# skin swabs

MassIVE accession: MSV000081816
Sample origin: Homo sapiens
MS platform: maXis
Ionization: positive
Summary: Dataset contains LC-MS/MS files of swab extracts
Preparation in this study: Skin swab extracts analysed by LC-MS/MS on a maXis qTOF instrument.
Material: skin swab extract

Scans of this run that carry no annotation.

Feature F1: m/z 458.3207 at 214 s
mz,intensity
441.307,100
103.075,79
442.312,42
133.084,28
124.084,26
115.072,26
199.123,25
219.156,25
117.097,25
406.099,24

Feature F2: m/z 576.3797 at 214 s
mz,intensity
133.088,100
559.376,65
308.378,48
177.113,47
89.057,42
117.095,39
498.206,35
87.059,29
206.141,24
574.370,24

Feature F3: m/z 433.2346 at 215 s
mz,intensity
433.237,100
228.120,47
431.248,30
300.966,19
361.222,18
275.156,16
243.134,14
230.136,13
133.084,12
230.092,12

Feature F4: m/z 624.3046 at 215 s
mz,intensity
193.050,100
622.035,65
237.073,39
607.295,28
194.054,17
133.083,16
476.010,13
608.302,13
621.906,12
281.101,11

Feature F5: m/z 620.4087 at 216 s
mz,intensity
620.415,100
133.087,79
237.079,44
603.396,41
87.044,38
535.166,21
613.875,20
177.115,20
545.341,19
607.299,18

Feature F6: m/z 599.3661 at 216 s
mz,intensity
590.874,100
560.357,40
133.088,39
591.369,37
523.336,36
525.287,35
177.107,33
103.039,32
593.344,30
309.203,29

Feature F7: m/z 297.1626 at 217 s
mz,intensity
233.155,100
251.166,88
234.158,35
279.157,31
280.158,27
252.165,23
278.152,18
261.145,16
257.250,15
253.157,15

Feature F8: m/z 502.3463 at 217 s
mz,intensity
485.335,100
147.102,38
265.169,35
205.141,34
133.085,33
161.119,31
201.112,30
175.129,28
465.278,28
219.162,26

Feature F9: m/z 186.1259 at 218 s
mz,intensity
163.116,100
186.130,69
145.103,40
181.127,40
127.094,35
146.104,21
164.114,21
163.091,12
181.948,10
144.992,9

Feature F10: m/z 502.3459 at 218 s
mz,intensity
485.333,100
486.332,22
293.197,18
263.182,18
147.097,15
351.232,14
321.233,14
209.095,13
191.127,12
327.206,11

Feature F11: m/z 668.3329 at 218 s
mz,intensity
193.049,100
237.077,46
622.032,44
651.327,34
665.445,14
177.109,13
623.051,13
228.123,11
281.102,10
393.214,9

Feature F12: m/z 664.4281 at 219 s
mz,intensity
622.038,100
662.429,44
237.084,31
647.432,31
651.322,31
246.922,24
558.013,23
203.122,23
159.101,23
131.109,21

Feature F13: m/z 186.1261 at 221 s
mz,intensity
163.115,100
145.102,33
146.109,21
127.097,15
99.063,11
181.127,11
164.117,10
163.092,9
116.973,9
144.089,7

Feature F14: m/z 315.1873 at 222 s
mz,intensity
149.061,100
228.117,52
151.112,43
234.152,38
187.113,37
269.129,36
257.892,33
313.134,27
149.093,9

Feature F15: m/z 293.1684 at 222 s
mz,intensity
291.163,100
91.055,38
233.082,32
241.134,32
179.090,31
139.085,31
256.143,31
100.119,30
229.128,30
247.173,23

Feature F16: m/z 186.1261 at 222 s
mz,intensity
163.114,100
145.105,47
164.118,20
131.005,8
89.040,7
101.040,7
179.972,7
107.050,7
144.996,7
181.123,7

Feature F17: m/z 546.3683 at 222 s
mz,intensity
529.362,100
147.101,57
101.059,52
530.367,47
205.143,39
249.171,38
133.088,38
531.382,38
228.121,34
263.194,33

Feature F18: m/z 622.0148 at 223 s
mz,intensity
540.002,100
206.975,79
313.124,75
331.955,69
251.049,61
186.989,61
256.113,54
520.068,50
244.919,49
465.028,48

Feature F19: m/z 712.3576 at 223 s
mz,intensity
709.440,100
193.046,79
709.469,74
237.071,66
700.916,65
696.094,60
392.765,59
221.141,58
667.349,52
704.393,51

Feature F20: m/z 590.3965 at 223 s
mz,intensity
133.086,100
588.390,51
533.283,46
574.378,46
334.200,42
420.226,42
228.109,41
263.175,41
99.085,40
117.057,40

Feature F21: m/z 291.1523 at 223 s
mz,intensity
245.156,100
227.148,92
209.131,78
199.145,72
275.159,43
169.108,40
175.083,36
183.116,34
218.150,30
205.031,30

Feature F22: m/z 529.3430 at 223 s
mz,intensity
133.088,100
191.129,98
177.115,77
298.184,53
103.075,51
253.109,47
161.117,42
508.030,41
510.315,41
145.086,38

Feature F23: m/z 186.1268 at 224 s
mz,intensity
163.115,100
186.131,85
145.103,33
181.135,25
164.117,17
127.092,14
99.062,12
75.023,9
85.100,8
143.947,8

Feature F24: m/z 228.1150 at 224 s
mz,intensity
183.133,100
211.168,57
169.058,54
212.154,46
190.956,39
186.951,34

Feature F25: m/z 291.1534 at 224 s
mz,intensity
291.153,100
179.085,39
255.128,30
95.087,27
219.107,26
245.158,26
228.154,23
121.011,20
246.156,20
289.103,18

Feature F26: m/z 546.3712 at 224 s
mz,intensity
133.083,100
89.059,80
522.473,78
287.179,74
279.176,73
338.000,73
544.356,69
117.057,67
352.245,66
147.107,65

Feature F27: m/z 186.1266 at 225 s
mz,intensity
163.113,100
145.106,62
181.131,26
164.115,18
146.109,13
132.053,13
151.110,10
141.962,9
93.023,9
127.090,9

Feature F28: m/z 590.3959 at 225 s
mz,intensity
133.086,100
573.385,81
228.119,69
115.075,54
408.231,50
313.164,49
243.153,47
574.372,46
131.065,42
335.259,41

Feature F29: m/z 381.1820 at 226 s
mz,intensity
191.106,100
299.164,52
192.114,40
188.129,26
301.186,23
335.188,21
333.178,20
319.197,18
161.056,17
365.196,17

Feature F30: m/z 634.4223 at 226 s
mz,intensity
617.422,100
421.174,62
177.111,60
610.947,54
381.162,53
263.129,51
148.102,50
618.408,45
141.089,44
159.101,43

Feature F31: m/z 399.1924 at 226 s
mz,intensity
191.106,100
208.135,37
203.191,35
381.242,34
131.073,32
289.176,32
127.073,31
221.935,31
230.136,31
347.214,30

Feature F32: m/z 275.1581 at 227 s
mz,intensity
211.150,100
229.161,98
183.114,52
273.177,48
95.084,45
85.109,36
219.096,35
171.123,34
174.092,34
147.116,33

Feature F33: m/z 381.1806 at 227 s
mz,intensity
191.109,100
362.202,37
147.115,36
101.057,34
233.113,34
193.111,34
379.152,34
239.172,32
157.101,29
287.167,27

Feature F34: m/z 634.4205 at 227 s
mz,intensity
133.086,100
632.408,93
524.307,78
627.705,74
281.185,72
267.160,70
103.069,68
288.149,66
570.301,65
482.277,63

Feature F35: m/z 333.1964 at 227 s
mz,intensity
315.194,100
151.112,77
269.190,67
117.068,66
125.082,65
193.119,57
123.017,56
107.090,53
265.137,48
287.208,47

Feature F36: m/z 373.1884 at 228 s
mz,intensity
365.187,100
269.088,81
265.093,74
233.177,62
335.102,62
354.243,61
171.116,58
291.196,58
371.201,58
332.146,53

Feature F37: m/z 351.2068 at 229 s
mz,intensity
333.204,100
287.192,42
315.195,39
257.186,28
199.145,21
271.202,19
136.931,17
193.158,15
165.092,15
121.060,14

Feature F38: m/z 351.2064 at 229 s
mz,intensity
333.208,100
191.109,86
286.190,85
103.076,80
287.202,75
349.148,75
278.058,75
315.307,68
179.101,68
315.197,67

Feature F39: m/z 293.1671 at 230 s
mz,intensity
247.174,100
229.161,62
211.152,23
248.176,23
275.159,19
103.078,11
192.148,10
230.164,10
171.115,9
105.067,9

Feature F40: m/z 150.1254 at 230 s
mz,intensity
150.127,100
88.040,31
140.950,30
116.969,17
119.082,16

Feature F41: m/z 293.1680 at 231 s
mz,intensity
247.170,100
293.171,37
229.158,21
248.177,17
203.095,10
219.175,8
275.257,8
81.069,6
235.097,6
265.071,6

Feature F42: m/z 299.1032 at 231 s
mz,intensity
281.191,100
257.249,85
253.195,61
210.102,60
197.098,57
203.145,50
247.144,48
211.167,48
297.239,46
247.088,46

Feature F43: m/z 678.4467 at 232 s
mz,intensity
661.427,100
89.058,85
187.113,57
308.210,57
625.400,57
571.974,56
575.161,54
373.191,50
161.073,49
192.126,47

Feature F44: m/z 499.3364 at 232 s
mz,intensity
147.102,100
103.077,45
499.329,33
161.119,33
425.450,32
219.163,30
157.121,27
133.082,26
134.965,26
148.107,24

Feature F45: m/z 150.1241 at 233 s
mz,intensity
150.127,100
91.053,29
126.952,23
115.026,7

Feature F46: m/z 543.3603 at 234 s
mz,intensity
205.140,100
191.129,68
161.116,61
87.046,59
219.155,56
103.077,54
453.996,51
228.897,49
411.225,49
131.070,48

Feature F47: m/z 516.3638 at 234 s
mz,intensity
499.353,100
101.060,31
514.360,26
318.128,25
103.072,24
477.230,20
508.300,20
479.306,19
435.036,19
191.122,18

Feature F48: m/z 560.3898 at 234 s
mz,intensity
543.368,100
379.264,56
155.102,51
544.805,50
103.074,42
558.425,39
192.882,36
103.039,34
436.279,32
472.933,32

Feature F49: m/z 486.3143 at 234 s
mz,intensity
193.048,100
237.080,86
203.123,61
469.301,50
177.107,50
219.121,47
265.159,45
288.691,37
87.043,36
279.157,34

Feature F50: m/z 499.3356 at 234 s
mz,intensity
193.047,100
147.105,58
149.025,46
99.097,41
379.207,40
229.128,36
237.078,34
325.123,30
101.065,29
291.148,28

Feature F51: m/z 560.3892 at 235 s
mz,intensity
543.375,100
544.367,33
161.118,32
505.048,22
540.326,22
133.083,21
209.108,18
465.012,17
441.302,15
146.094,15

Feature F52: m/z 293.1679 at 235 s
mz,intensity
247.170,100
171.119,19
229.163,15
248.176,14
211.148,12
156.095,11
201.163,10
212.152,10
247.203,9
188.116,8

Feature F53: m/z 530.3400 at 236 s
mz,intensity
87.044,100
228.121,78
89.064,68
147.102,63
425.167,63
393.145,62
164.922,59
307.676,58
205.144,54
353.106,54

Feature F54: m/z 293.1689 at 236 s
mz,intensity
247.169,100
248.175,15
275.262,10
229.156,9
275.172,8
276.177,8
214.961,7
169.105,7
145.102,7
123.078,7

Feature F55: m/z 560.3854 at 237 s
mz,intensity
543.374,100
115.076,65
147.103,56
544.406,32
103.077,29
298.917,26
451.883,26
85.062,24
210.109,23
558.390,23

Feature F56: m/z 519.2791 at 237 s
mz,intensity
193.049,100
349.196,50
480.479,47
517.017,45
149.026,45
502.279,43
283.092,40
87.043,39
498.488,39
133.076,37

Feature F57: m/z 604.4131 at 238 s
mz,intensity
587.402,100
131.069,48
161.120,40
307.210,38
147.101,37
205.143,33
602.411,31
89.058,24
340.142,23
220.120,23

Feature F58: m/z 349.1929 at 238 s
mz,intensity
331.190,100
285.184,51
257.189,23
332.200,20
199.145,14
303.192,12
239.187,11
245.157,11
155.091,10
315.196,9

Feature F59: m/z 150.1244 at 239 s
mz,intensity
150.126,100
107.086,86
119.076,20

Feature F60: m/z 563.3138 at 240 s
mz,intensity
193.051,100
173.077,40
228.122,38
371.170,32
303.227,27
221.112,27
467.722,27
205.051,26
397.228,26
115.957,25
